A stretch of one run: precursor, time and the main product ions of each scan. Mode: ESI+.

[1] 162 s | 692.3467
Mass         abundance
692.3436     999
674.3306     444
587.2971     521
569.2844     372
486.2517     298
480.1963     429
470.2254     286
429.2355     388
375.1519     568
373.1747     343
357.1420     600
347.1586     447
328.1933     500
316.1485     352
260.1281     451
246.1090     379
217.0795     298
185.1620     649

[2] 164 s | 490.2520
Mass         abundance
377.1013     158
330.1426     164
317.1899     199
268.2086     177
268.1633     181
229.1186     399
203.1351     162
201.1259     249
187.1084     268
187.0714     999
169.1002     241
159.1112     386
139.0845     152
129.1000     218
114.0930     156
112.0784     147
110.0753     280
97.0126      158

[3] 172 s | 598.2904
Mass         abundance
514.2327     360
513.7403     449
513.2341     684
499.2554     230
491.2131     190
474.5749     233
430.2034     204
428.7007     222
428.2020     999
412.2179     182
405.7112     198
349.0318     211
285.1560     177
258.1123     177
189.0840     304
187.1571     185
172.0864     214
86.1012      190

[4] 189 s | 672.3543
Mass         abundance
669.3206     145
652.3576     117
580.3165     103
496.2087     101
422.2039     113
398.6512     110
362.9574     105
359.1534     999
342.1216     163
262.1040     101
238.1112     126
227.0916     103
226.1199     248
184.1533     113
182.0767     117
140.0712     110
129.1014     126
91.0397      96

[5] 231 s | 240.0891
Mass         abundance
226.0694     109
207.0606     114
195.0892     397
194.0831     999
193.1035     103
193.0752     732
191.0797     107
184.0767     162
180.0711     223
179.0635     214
168.0737     86
167.0361     107
166.0638     166
156.0968     133
130.0698     130
126.0432     124
105.0717     93
91.0567      97

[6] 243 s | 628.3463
Mass         abundance
513.2786     214
468.2649     388
415.2088     185
414.2182     278
386.2117     174
369.2039     164
295.1411     143
285.1571     141
269.1567     149
266.0966     170
235.1664     147
228.1347     999
211.1117     160
200.1453     249
183.1566     155
160.0910     249
159.0906     771
79.0292      139

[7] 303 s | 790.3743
Mass         abundance
753.0899     64
612.8888     68
562.2247     69
548.0475     67
504.2585     78
492.2581     70
430.2931     68
369.0308     102
327.0726     186
326.1269     138
326.0693     205
325.0668     999
325.0266     66
184.0833     84
172.0425     67
171.8154     75
99.0458      70
94.8921      66

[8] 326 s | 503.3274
Mass         abundance
445.2111     72
416.8579     77
373.2740     101
286.9245     72
262.1746     95
261.1652     94
260.2181     115
260.1655     937
260.1155     74
252.9488     80
246.1783     74
245.1749     242
244.1703     999
218.9548     77
209.1227     107
185.1718     76
172.0916     80
94.0632      95

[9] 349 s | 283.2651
Mass         abundance
224.1082     246
210.0897     172
198.0932     999
197.0854     206
196.0776     244
184.0754     811
183.0671     440
172.0755     134
170.0998     132
168.0849     146
164.9286     140
160.0753     240
159.0672     631
158.0626     378
156.0792     176
146.0609     226
130.0688     252
109.9004     178

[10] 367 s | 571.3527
Mass         abundance
440.3081     63
397.2467     67
371.4206     72
300.2166     66
300.0238     62
299.3665     89
288.1927     228
287.1858     189
286.1801     999
277.0734     61
256.8870     76
247.3020     66
241.0338     61
198.0894     113
172.1226     75
152.1262     89
101.0299     70
96.0827      65

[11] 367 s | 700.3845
Mass         abundance
605.2002     126
573.3832     119
563.4968     117
463.3004     130
437.1911     187
403.2479     136
352.2287     130
314.7723     128
304.9539     124
288.2841     124
288.1952     503
286.1785     999
240.1427     147
195.0265     124
184.0758     147
127.0383     175
119.0829     134
88.0730      119

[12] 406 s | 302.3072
Mass         abundance
300.2332     561
204.0540     169
203.1407     117
199.0280     126
186.0871     133
186.0492     136
185.0797     143
184.0778     109
173.0771     147
172.0767     409
165.1277     162
162.0564     147
160.0719     450
159.0684     999
158.9437     162
130.0654     117
105.0678     138
81.0084      119

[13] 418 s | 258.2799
Mass         abundance
202.0825     80
189.0826     93
188.1102     93
188.0741     151
176.0671     97
175.1246     77
175.0627     999
174.0583     107
172.0786     75
147.0689     109
146.0605     232
145.0657     98
141.0688     105
134.0608     76
129.0585     94
99.0398      75
80.0611      85
61.0117      85

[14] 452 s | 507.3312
Mass         abundance
507.3289     999
454.5542     111
421.2132     190
311.1261     100
309.2006     133
301.1391     104
233.2225     98
229.1061     103
196.0469     112
177.1269     128
153.1315     149
142.0628     103
136.1218     106
135.1153     141
115.0725     103
111.1208     144
104.1088     117
87.0834      122

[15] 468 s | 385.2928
Mass         abundance
385.2944     999
324.3343     107
307.2877     106
277.1463     112
247.0864     107
203.1830     107
194.1171     174
191.1402     131
153.1258     106
149.0963     107
137.0043     122
132.1045     106
124.1246     103
121.1007     205
113.0592     120
109.1014     128
93.0689      104
85.0693      117

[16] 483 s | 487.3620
Mass         abundance
487.3619     999
405.3310     187
399.1633     134
399.1038     136
336.1619     140
301.1305     131
252.2003     127
237.2164     123
229.8167     136
209.1140     129
208.1320     127
206.0466     123
189.0902     127
149.1426     121
132.1069     142
127.1080     136
125.0344     151
118.0879     151

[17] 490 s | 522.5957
Mass         abundance
522.5933     999
485.3302     154
448.3358     140
388.2430     180
353.1541     156
277.2154     144
270.9461     152
270.3143     284
269.0027     142
240.1547     154
237.0810     159
224.0159     173
197.9716     144
184.0734     176
170.0838     152
153.0813     171
121.0650     161
111.0534     137

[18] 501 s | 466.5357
Mass         abundance
466.5361     999
450.4984     139
421.3542     132
369.3586     127
313.2437     125
313.1733     146
282.2260     139
271.2739     146
244.1051     127
209.1915     132
193.1130     130
184.0738     127
183.1537     143
162.9964     132
156.1092     125
141.0805     155
140.0694     271
121.0608     125

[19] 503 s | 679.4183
Mass         abundance
679.4178     999
436.3051     119
378.3364     226
355.2314     117
352.2537     198
351.3083     143
351.2444     307
350.2696     141
349.2726     170
305.2438     158
289.2051     124
248.1565     173
246.1782     130
220.1093     124
184.0745     243
172.1202     121
164.0872     130
100.0712     121

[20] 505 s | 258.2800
Mass         abundance
216.0379     81
202.0870     98
189.0740     101
188.0713     210
186.0560     75
185.8731     89
176.0687     253
175.0633     999
174.0871     68
162.0574     67
159.9729     66
148.0751     124
147.1152     67
147.0688     312
146.0612     259
119.1092     74
118.0628     65
76.1090      65

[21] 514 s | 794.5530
Mass         abundance
794.5435     240
635.5228     287
617.5114     337
607.5392     232
606.5565     997
605.5490     382
599.4962     245
536.4365     217
535.4341     999
495.4047     250
422.2718     192
421.2649     202
341.3067     212
265.2520     200
195.0127     202
185.0772     215
184.0724     639
149.1287     257

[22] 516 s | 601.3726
Mass         abundance
528.2975     148
471.2375     292
415.1782     290
346.2439     148
345.1906     166
333.2810     203
329.1746     146
323.1872     404
321.2950     187
286.3068     164
268.1278     308
267.1233     999
231.0807     153
165.1709     150
163.1120     306
161.0792     144
149.0602     160
95.0856      333

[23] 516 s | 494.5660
Mass         abundance
494.5652     999
492.3142     126
389.3150     107
316.1598     111
286.1734     115
272.2961     111
268.3024     163
262.2223     105
251.0453     115
239.1302     122
211.1711     109
190.0615     111
186.9746     111
184.0741     131
154.1186     146
127.1458     107
122.0746     118
105.0370     118

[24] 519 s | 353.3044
Mass         abundance
335.2976     783
335.2578     426
325.3052     426
310.3194     513
295.2829     385
264.2652     358
249.2344     394
243.2019     609
230.1393     999
201.1647     417
197.2284     339
184.0746     380
165.1238     335
164.1658     344
163.1481     385
147.1172     646
124.0868     449
123.1159     440

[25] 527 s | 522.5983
Mass         abundance
522.5977     999
394.2184     33
391.1930     38
328.2167     34
283.1823     36
270.3202     37
259.2954     35
247.1368     49
217.1555     32
184.0771     36
149.1305     47
142.9926     44
124.0871     36
121.0698     38
112.0489     33
101.0900     39
95.0878      41
81.0675      40

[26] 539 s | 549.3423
Mass         abundance
549.3391     999
547.3328     176
489.3221     293
438.2137     306
437.2135     295
378.1990     152
377.1906     211
362.2725     165
322.1640     222
276.1624     328
265.2447     141
253.0817     141
226.0415     147
225.0724     156
184.0753     240
179.0699     161
169.0749     145
126.1283     150

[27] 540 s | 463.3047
Mass         abundance
463.3058     999
461.3657     235
405.3357     239
399.3626     223
361.1991     239
351.1809     321
317.1620     223
312.3316     215
306.2685     219
242.2848     435
235.1668     313
199.0564     239
187.0106     270
137.1327     235
137.0582     212
133.1052     231
132.9975     219
125.0691     255

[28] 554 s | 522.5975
Mass         abundance
522.5976     999
520.5720     16
480.2731     16
477.4587     15
436.7368     15
383.3453     15
381.2077     16
357.7571     16
328.2847     15
314.1733     16
286.7390     15
270.3156     47
213.0503     17
199.1092     15
184.0722     23
130.1582     18
108.0802     16
101.0690     16

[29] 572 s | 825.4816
Mass         abundance
825.4783     295
687.6292     148
683.5873     179
645.5456     158
516.1411     162
390.3560     129
387.3534     131
306.9799     242
305.9812     426
285.0587     169
218.2084     135
185.1042     133
185.0768     211
184.0735     999
150.0739     137
146.9786     141
104.1088     141
97.8977      166

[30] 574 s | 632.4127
Mass         abundance
632.4149     999
630.4176     288
629.4338     197
572.3965     337
508.4644     200
507.3355     197
474.2886     215
460.2820     299
441.3182     203
379.2075     229
309.1583     192
293.2484     200
293.1706     244
251.0991     595
233.0804     340
218.1464     206
217.1522     192
217.1170     195

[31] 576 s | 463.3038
Mass         abundance
463.3051     999
461.3630     149
419.3128     157
415.3593     129
351.1774     317
285.2299     120
266.9534     116
263.1572     123
256.2646     159
242.2818     175
242.2478     326
214.2177     122
185.0906     123
183.0589     135
141.0546     223
112.0931     157
102.0932     144
97.1098      116

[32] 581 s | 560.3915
Mass         abundance
560.3914     999
558.3785     517
503.3353     160
449.2797     123
448.2691     155
446.2535     231
391.2081     117
388.2469     118
336.1417     140
239.0913     116
236.1307     117
197.0814     744
181.0451     115
180.0728     115
179.0711     376
152.0782     182
133.0635     201
124.0869     175

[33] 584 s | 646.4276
Mass         abundance
646.4279     999
644.4142     624
643.4767     90
586.4124     211
584.3915     126
532.2957     80
494.5698     76
320.1468     91
291.1241     89
283.1125     115
280.1576     251
262.1465     129
256.1312     104
241.1077     134
234.1487     131
223.0970     114
205.0816     89
159.0807     114

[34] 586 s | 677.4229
Mass         abundance
677.4252     999
675.4499     97
674.6440     83
619.4128     114
617.3960     330
565.2859     125
506.2692     125
505.2708     149
477.3225     116
298.3042     85
291.1209     92
279.0871     110
264.2710     108
261.0762     80
253.0707     90
207.0679     122
156.0742     84
148.1025     79

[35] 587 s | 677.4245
Mass         abundance
677.4251     999
617.3948     158
571.0682     130
569.4149     128
547.3040     131
505.2771     216
457.2986     122
453.3091     126
320.1635     131
280.3003     137
280.0999     133
253.0735     305
226.1327     124
207.1438     145
133.1027     158
109.1016     137
101.0440     162
91.0568      133

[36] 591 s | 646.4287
Mass         abundance
646.4334     999
644.4129     358
584.4033     253
529.2475     150
472.2738     159
376.3256     161
330.6519     168
329.2184     203
280.1562     231
276.1612     166
260.1649     249
260.1269     203
234.1615     148
216.1427     148
166.0988     153
149.0260     484
96.0770      148
86.0938      157

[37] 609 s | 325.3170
Mass         abundance
285.2984     234
284.2966     999
266.2810     69
252.2690     51
249.1404     42
201.9013     43
195.1347     36
173.1412     40
146.0559     42
137.1276     36
137.0042     41
120.0480     34
119.0878     38
114.1288     46
108.0533     35
95.0934      46
93.0765      38
83.0825      37

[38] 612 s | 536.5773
Mass         abundance
536.5810     999
534.6228     103
534.5620     123
520.5878     232
490.4113     104
450.5029     93
286.3185     137
284.2980     108
282.3165     128
270.3118     87
268.3028     121
243.0907     91
235.1687     132
229.1601     90
177.1665     91
150.0324     93
107.0879     86
101.0728     93

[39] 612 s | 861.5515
Mass         abundance
858.5440     204
732.4234     278
731.4144     290
676.3561     262
675.3541     347
638.3111     188
637.2953     256
582.2372     190
581.2436     375
563.2362     274
528.3019     470
527.3019     999
472.2387     311
471.2390     708
444.8417     155
433.1868     256
416.1774     268
415.1761     868

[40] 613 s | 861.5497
Mass         abundance
731.4165     292
693.3535     163
676.3598     156
675.3498     193
638.3055     299
637.3001     320
620.2944     140
619.2913     209
582.2385     185
581.2418     303
564.2353     233
563.2280     501
528.3063     568
527.3010     999
472.2387     448
471.2363     956
416.1793     248
415.1762     835

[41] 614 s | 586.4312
Mass         abundance
285.1339     389
264.2641     353
263.1278     443
253.0722     718
237.1701     230
235.0583     224
213.0764     999
211.0612     239
209.0829     299
207.0622     512
193.0522     257
181.0880     302
181.0489     374
177.0871     230
167.0684     287
159.8017     242
153.0536     314
101.0719     227

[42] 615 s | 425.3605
Mass         abundance
425.3586     999
379.3582     93
324.3245     271
310.3862     98
298.7648     92
293.8545     110
213.2445     101
203.1375     135
135.0821     93
133.1002     119
131.0532     104
117.0676     109
107.0904     105
101.0705     113
98.0687      95
96.0827      126
85.0693      130
77.0081      98

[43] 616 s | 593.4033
Mass         abundance
593.4080     999
591.3846     774
579.8234     167
534.3819     299
531.3676     188
481.2724     394
479.2618     369
337.3511     162
311.3086     165
307.1127     169
294.3187     213
254.1262     162
214.0821     234
213.0757     681
211.0630     262
197.0698     190
195.0666     202
86.0956      165

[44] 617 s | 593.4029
Mass         abundance
593.4014     999
591.5580     90
591.5224     82
591.3841     407
538.5944     76
534.3847     116
533.3759     248
481.2769     128
480.2704     94
479.2619     184
421.2557     188
313.3387     78
254.2858     78
249.1104     106
213.0781     352
195.0613     122
151.0396     81
149.0599     100

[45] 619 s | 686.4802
Mass         abundance
494.3360     113
459.2695     115
438.2910     123
381.2281     125
327.1757     118
326.1672     201
325.1640     250
318.1952     113
308.1472     630
270.1073     161
269.1057     831
253.1068     113
252.0932     241
251.0913     999
233.0832     313
223.0952     129
205.0856     303
184.8467     113

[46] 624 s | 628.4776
Mass         abundance
628.4773     163
625.4609     243
415.3810     178
411.3072     157
287.3348     168
281.1400     204
280.2922     183
265.2731     157
239.0657     196
225.0774     999
223.1066     160
207.0688     439
197.0845     155
183.1051     175
181.1681     165
143.0850     163
132.0998     188
113.1287     165

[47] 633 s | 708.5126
Mass         abundance
708.5041     50
706.4577     68
665.4595     202
664.4553     500
663.4565     838
609.3953     120
608.3953     466
607.3927     999
553.3351     80
552.3320     376
551.3297     864
497.2761     39
496.2713     201
495.2663     452
439.2020     65
279.0841     67
184.0749     109
86.0987      42

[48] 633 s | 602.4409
Mass         abundance
602.4401     999
600.4235     174
547.3775     90
546.3871     108
545.3770     262
493.3700     84
491.3128     121
490.3168     276
305.2079     91
300.1483     87
281.1433     197
225.0751     676
223.0982     90
207.0627     260
199.1122     92
179.0677     150
133.0683     148
124.0916     84

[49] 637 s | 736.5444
Mass         abundance
734.5036     263
733.4821     176
663.4485     245
607.3847     265
599.4973     203
593.5378     176
591.5359     270
561.3383     436
552.4409     188
551.3275     201
320.2354     179
240.2391     221
185.1180     201
185.0836     203
184.0742     999
182.0288     186
165.0923     213
120.9723     174

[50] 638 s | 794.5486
Mass         abundance
665.4568     172
664.4629     427
663.4523     999
608.4550     104
608.3958     294
607.4456     119
607.3914     664
605.5298     106
552.3322     260
551.3307     340
509.2148     106
495.2620     114
320.1570     174
309.1348     114
184.0756     171
132.1022     284
130.1591     138
130.0956     171

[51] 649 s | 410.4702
Mass         abundance
410.4698     999
363.2841     104
353.2582     104
320.2547     115
312.2022     173
281.3509     108
252.0479     109
210.1003     120
203.1710     113
184.0735     120
175.1107     108
144.0707     122
136.0237     155
135.0795     133
109.1011     124
104.0713     128
97.0984      140
83.0870      126

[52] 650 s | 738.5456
Mass         abundance
738.5505     999
675.4863     162
601.5111     244
597.4786     149
415.0284     262
307.1132     158
290.2229     155
281.3014     142
272.3026     129
271.0346     142
219.1338     146
193.1239     133
186.0849     160
185.0712     131
184.0762     429
180.1394     155
164.0130     144
138.0952     171

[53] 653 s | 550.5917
Mass         abundance
550.5934     999
433.3229     205
338.3427     162
310.3136     227
307.2729     125
282.3118     217
278.2836     168
270.3167     182
266.2835     182
264.2637     205
254.2840     147
252.2589     311
235.0497     133
126.0742     127
123.1164     225
122.1017     125
101.0712     240
95.0816      135

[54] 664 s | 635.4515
Mass         abundance
635.4507     999
633.5621     125
633.4993     206
633.4341     411
524.3295     144
521.3112     123
445.8574     131
264.2670     162
260.0963     125
243.0662     129
192.1146     133
186.1333     113
177.1217     142
161.1341     121
144.0762     119
134.1207     125
132.0979     115
101.0720     162

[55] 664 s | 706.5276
Mass         abundance
706.5253     426
663.4372     161
595.3916     119
594.3978     287
593.3618     139
592.0793     137
520.2908     143
454.4825     119
399.2589     115
361.1873     141
357.0698     145
313.1316     145
265.2220     137
243.1902     126
185.0853     126
184.0732     999
157.0946     172
133.0867     167

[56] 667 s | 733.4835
Mass         abundance
733.4846     976
621.3694     122
617.4075     108
592.5329     137
591.5370     167
562.3386     138
521.5282     111
354.1676     152
297.0930     152
280.0926     169
279.0838     304
235.1294     116
209.1021     115
207.1015     110
203.0384     133
185.0794     110
184.0724     999
99.1208      127

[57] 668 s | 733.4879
Mass         abundance
733.4879     999
673.4641     160
621.3724     187
592.5309     116
591.5375     193
589.4795     76
561.3378     74
521.7969     75
435.2386     79
355.1639     89
279.0893     380
255.2269     79
199.1318     76
189.1011     135
186.0844     87
185.0863     96
184.0742     785
81.0281      85

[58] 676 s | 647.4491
Mass         abundance
647.4492     999
644.4564     161
587.4262     177
536.3279     231
535.3169     336
490.3639     137
406.2254     205
379.2314     157
378.2245     164
307.2639     139
286.1458     201
282.2836     175
279.0862     266
264.2677     290
193.0586     135
181.0492     153
152.1069     153
149.0592     151

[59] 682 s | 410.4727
Mass         abundance
410.4722     999
408.3986     97
408.3559     115
390.4190     109
368.2637     95
319.2609     92
282.3200     131
273.0880     104
265.2681     92
251.0460     101
243.2863     111
209.1544     122
194.1285     94
173.0187     115
169.1058     109
157.0224     108
136.0847     111
86.0975      94

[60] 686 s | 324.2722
Mass         abundance
324.2732     999
279.0953     66
224.0905     101
222.1308     75
210.1330     70
197.1447     77
190.0311     129
179.1642     71
165.1631     66
150.1052     66
121.1066     95
118.0655     80
117.0718     84
113.0296     75
112.0192     145
100.0238     75
99.0139      86
95.0817      71

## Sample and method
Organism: Pseudomonas aeruginosa
MS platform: maXis
Study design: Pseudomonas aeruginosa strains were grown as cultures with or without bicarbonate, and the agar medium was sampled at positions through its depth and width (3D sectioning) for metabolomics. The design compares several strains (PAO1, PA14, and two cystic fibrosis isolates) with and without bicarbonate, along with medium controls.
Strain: PACF09
Treatment: no bicarbonate (control)
Study: Bicarbonate and Pseudomonas 3D
